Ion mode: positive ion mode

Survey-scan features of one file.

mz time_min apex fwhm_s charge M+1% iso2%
480.438 17.25 1.7e1 4 - - -
484.380 17.26 2.2e1 3 - - -
656.596 17.27 5.0e1 12 - - -
574.515 17.27 4.9e1 6 - - -
528.427 17.27 3.3e1 6 - - -
707.487 17.27 2.6e1 4 - - -
102.091 17.27 2.4e1 21 - - -
525.516 17.27 2.1e1 7 - - -
717.536 17.27 1.8e1 6 - - -
617.565 17.28 5.6e1 8 - - -
545.467 17.28 3.3e1 11 - - -
520.465 17.28 3.2e1 5 - - -
558.489 17.28 2.9e1 5 - - -
556.440 17.28 2.2e1 5 - - -
715.668 17.28 2.1e1 4 - - -
505.439 17.28 1.9e1 5 - - -
366.318 17.28 1.6e1 6 - - -
429.307 17.28 3.8e1 4 - - -
546.485 17.28 3.7e1 4 - - -
845.643 17.28 3.2e1 5 - - -
677.663 17.28 3.0e1 4 - - -
445.305 17.28 2.9e1 8 - - -
595.590 17.29 4.8e1 3 - - -
588.539 17.29 4.4e1 5 - - -
625.623 17.29 3.3e1 5 - - -
507.445 17.29 3.2e1 4 - - -
621.602 17.30 5.4e1 4 - - -
443.327 17.30 4.3e1 8 - - -
512.396 17.30 1.4e1 10 - - -
700.650 17.31 3.8e1 5 - - -
775.527 17.31 1.8e1 3 - - -
1370.941 17.31 1.7e1 3 - - -
443.336 17.32 4.5e1 8 - - -
698.640 17.32 4.3e1 4 - - -
670.606 17.32 3.8e1 5 - - -
1347.879 17.32 3.3e1 4 - - -
691.701 17.32 2.1e1 4 - - -
676.659 17.33 5.7e1 4 - - -
674.643 17.33 5.4e1 5 - - -
567.550 17.33 5.0e1 4 - - -
357.257 17.33 4.3e1 13 - - -
694.706 17.33 3.2e1 5 - - -
371.265 17.33 2.2e1 3 - - -
543.451 17.33 1.7e1 5 - - -
521.483 17.34 2.9e1 4 - - -
542.418 17.34 1.7e1 4 - - -
158.969 17.34 1.6e1 5 - - -
601.529 17.34 5.3e1 6 - - -
628.564 17.34 5.2e1 9 - - -
510.482 17.34 4.3e1 2 - - -
587.522 17.34 4.0e1 6 - - -
642.568 17.35 4.8e1 5 - - -
561.500 17.35 4.1e1 10 - - -
661.617 17.36 4.8e1 6 - - -
399.308 17.36 3.5e1 6 - - -
521.471 17.36 3.5e1 13 - - -
487.365 17.36 3.2e1 4 - - -
504.449 17.36 1.7e1 7 - - -
579.547 17.37 5.6e1 5 - - -
700.634 17.37 5.3e1 4 - - -
641.584 17.37 4.3e1 5 - - -
673.625 17.37 4.2e1 3 - - -
691.656 17.37 4.2e1 4 - - -
553.535 17.37 4.2e1 7 - - -
587.514 17.37 3.4e1 5 - - -
742.699 17.37 2.0e1 5 - - -
514.535 17.37 1.9e1 5 - - -
743.705 17.37 1.7e1 3 - - -
593.556 17.38 5.5e1 4 - - -
548.506 17.38 4.9e1 6 - - -
533.346 17.38 1.6e1 6 - - -
649.620 17.39 5.7e1 8 - - -
535.482 17.39 4.7e1 4 - - -
419.312 17.39 3.5e1 4 - - -
429.323 17.39 2.8e1 5 - - -
170.098 17.39 1.6e1 5 - - -
497.467 17.39 1.4e1 5 - - -
672.620 17.39 5.2e1 9 - - -
615.552 17.39 4.5e1 9 - - -
655.579 17.39 4.1e1 4 - - -
621.436 17.39 3.1e1 4 - - -
522.495 17.40 4.6e1 10 - - -
558.490 17.40 3.1e1 4 - - -
713.636 17.40 2.5e1 4 - - -
707.477 17.40 2.3e1 5 - - -
509.468 17.40 2.2e1 3 - - -
355.277 17.40 2.1e1 4 - - -
394.354 17.40 1.6e1 5 - - -
226.946 17.40 1.4e1 4 - - -
540.545 17.41 5.5e1 6 1 37 -
588.532 17.41 5.3e1 4 - - -
547.486 17.41 3.7e1 7 - - -
571.475 17.41 3.6e1 4 - - -
585.492 17.41 3.4e1 6 - - -
677.631 17.42 4.2e1 7 - - -
584.606 17.42 3.3e1 4 - - -
523.489 17.42 3.2e1 5 - - -
498.499 17.42 3.0e1 10 - - -
495.461 17.42 2.0e1 3 - - -
477.409 17.42 1.3e1 4 - - -
617.555 17.43 5.2e1 3 - - -
496.479 17.43 3.4e1 5 - - -
385.292 17.43 3.4e1 7 - - -
708.714 17.43 2.8e1 4 - - -
415.286 17.43 2.0e1 9 - - -
720.507 17.43 1.6e1 4 - - -
147.935 17.43 1.3e1 7 - - -
129.990 17.44 2.6e1 8 - - -
686.200 17.44 2.0e1 5 - - -
678.663 17.45 5.7e1 5 - - -
675.630 17.45 5.2e1 6 - - -
561.514 17.45 4.2e1 10 - - -
598.619 17.45 4.1e1 4 - - -
487.361 17.45 3.1e1 5 - - -
366.315 17.45 1.8e1 4 - - -
774.728 17.45 1.7e1 4 - - -
700.223 17.45 1.6e1 10 - - -
494.452 17.45 2.3e1 3 - - -
542.438 17.45 1.9e1 7 - - -
136.020 17.45 1.2e1 5 - - -
603.548 17.46 5.6e1 5 - - -
659.613 17.46 5.2e1 3 - - -
706.667 17.46 5.1e1 4 - - -
574.527 17.46 4.9e1 7 - - -
577.538 17.46 4.9e1 6 - - -
217.107 17.46 3.8e1 6 - - -
505.437 17.46 2.1e1 5 - - -
273.170 17.46 2.0e1 3 - - -
725.673 17.46 1.9e1 4 - - -
226.951 17.46 1.5e1 4 - - -
401.286 17.47 4.3e1 13 - - -
556.567 17.47 3.4e1 5 - - -
746.697 17.47 3.4e1 6 - - -
756.632 17.47 2.5e1 7 - - -
698.212 17.47 2.1e1 3 - - -
581.564 17.48 5.5e1 6 - - -
549.501 17.48 5.4e1 5 - - -
637.624 17.48 4.6e1 4 - - -
569.563 17.48 4.2e1 5 - - -
684.194 17.48 2.9e1 5 - - -
821.559 17.48 2.5e1 4 - - -
736.512 17.49 2.0e1 5 - - -
480.441 17.49 1.9e1 5 - - -
814.491 17.50 4.6e1 4 - - -
600.531 17.50 4.5e1 12 - - -
766.527 17.50 4.1e1 3 - - -
102.091 17.50 1.7e1 7 - - -
466.416 17.50 1.5e1 6 - - -
410.352 17.50 1.5e1 5 - - -
718.664 17.50 5.3e1 4 - - -
586.521 17.50 4.2e1 4 - - -
533.466 17.50 3.4e1 4 - - -
313.238 17.50 2.8e1 6 - - -
528.537 17.50 2.6e1 4 - - -
385.286 17.50 2.4e1 5 - - -
526.525 17.51 4.8e1 21 - - -
668.613 17.51 4.5e1 7 - - -
730.681 17.51 4.5e1 4 - - -
520.477 17.51 3.3e1 9 - - -
518.462 17.51 2.8e1 14 - - -
601.523 17.52 4.5e1 3 - - -
547.493 17.52 4.1e1 9 - - -
546.487 17.52 3.7e1 14 - - -
669.582 17.52 3.5e1 5 - - -
573.501 17.52 3.4e1 4 - - -
445.310 17.52 2.8e1 4 - - -
484.476 17.52 2.2e1 4 - - -
504.429 17.52 1.9e1 6 - - -
680.681 17.53 4.8e1 8 - - -
704.681 17.53 4.7e1 4 - - -
542.430 17.53 2.3e1 5 - - -
736.783 17.53 1.5e1 6 - - -
497.465 17.53 1.4e1 3 - - -
651.645 17.54 5.5e1 9 - - -
688.657 17.54 5.5e1 6 - - -
565.535 17.54 5.2e1 3 - - -
563.520 17.54 5.1e1 19 - - -
551.520 17.54 4.8e1 9 - - -
714.652 17.54 3.5e1 5 - - -
519.457 17.54 3.2e1 8 - - -
517.446 17.54 2.5e1 3 - - -
661.628 17.55 5.4e1 16 - - -
642.589 17.55 5.1e1 2 - - -
663.631 17.55 5.1e1 5 - - -
680.695 17.55 5.0e1 6 - - -
661.474 17.55 5.0e1 4 - - -
708.498 17.55 4.9e1 4 - - -
572.500 17.55 4.7e1 3 - - -
558.494 17.55 3.7e1 4 - - -
732.708 17.55 3.6e1 2 - - -
583.583 17.55 2.8e1 5 - - -
702.662 17.56 4.4e1 6 - - -
627.552 17.56 4.2e1 6 - - -
615.542 17.56 4.2e1 6 - - -
663.444 17.56 4.1e1 4 - - -
443.324 17.56 3.9e1 12 - - -
559.475 17.56 3.4e1 5 - - -
557.446 17.56 3.1e1 4 - - -
429.311 17.56 3.0e1 3 - - -
541.550 17.56 2.5e1 5 - - -
